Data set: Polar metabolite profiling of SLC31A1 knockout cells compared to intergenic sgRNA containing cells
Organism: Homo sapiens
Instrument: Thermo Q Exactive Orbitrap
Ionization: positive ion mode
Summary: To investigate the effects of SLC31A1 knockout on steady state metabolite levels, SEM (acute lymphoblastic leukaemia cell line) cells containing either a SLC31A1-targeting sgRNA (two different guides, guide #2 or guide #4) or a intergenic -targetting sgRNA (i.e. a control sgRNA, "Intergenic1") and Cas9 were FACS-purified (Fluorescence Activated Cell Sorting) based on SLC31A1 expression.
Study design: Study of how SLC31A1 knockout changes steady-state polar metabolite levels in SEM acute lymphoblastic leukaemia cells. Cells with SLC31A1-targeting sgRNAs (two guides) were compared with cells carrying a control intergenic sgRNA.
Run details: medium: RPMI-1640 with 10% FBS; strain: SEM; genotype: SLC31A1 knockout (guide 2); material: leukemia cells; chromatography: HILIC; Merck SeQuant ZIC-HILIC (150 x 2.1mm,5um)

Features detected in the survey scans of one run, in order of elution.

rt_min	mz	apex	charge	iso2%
5.77	214.973	1.2e5	-	-
5.79	301.136	2.2e5	-	-
5.79	385.159	1.9e5	-	-
5.79	398.010	1.7e5	-	-
5.79	365.996	1.2e5	-	-
5.79	356.097	9.6e4	-	-
5.81	129.105	9.9e5	-	-
5.81	200.055	4.4e5	-	-
5.81	140.034	3.1e5	-	-
5.81	170.045	1.6e5	-	-
5.81	179.034	1.3e5	-	-
5.81	127.039	1.2e5	-	-
5.81	569.960	1.1e5	-	-
5.81	236.076	1.1e5	-	-
5.81	128.071	1.0e5	-	-
5.81	197.040	1.0e5	-	-
5.83	212.087	2.5e5	-	-
5.83	228.098	2.2e5	-	-
5.83	227.055	1.8e5	-	-
5.85	166.071	1.9e5	-	-
5.85	115.123	1.9e5	-	-
5.85	198.076	1.2e5	-	-
5.87	178.050	5.2e5	1	-
5.87	222.097	3.4e5	-	-
5.87	216.086	3.0e5	-	-
5.87	132.065	1.8e5	-	-
5.87	153.066	1.6e5	-	-
5.87	206.128	1.0e5	-	-
5.89	158.045	2.5e5	-	-
5.89	367.005	1.5e5	-	-
5.89	90.547	9.5e4	-	-
5.91	185.044	7.8e5	1	-
5.91	130.050	3.1e5	-	-
5.91	168.090	2.8e5	-	-
5.91	130.086	2.5e5	-	-
5.93	199.180	1.7e5	-	-
5.93	106.086	1.7e5	-	-
5.95	132.096	3.0e5	-	-
5.95	380.984	2.8e5	1	-
5.95	761.586	2.2e5	-	-
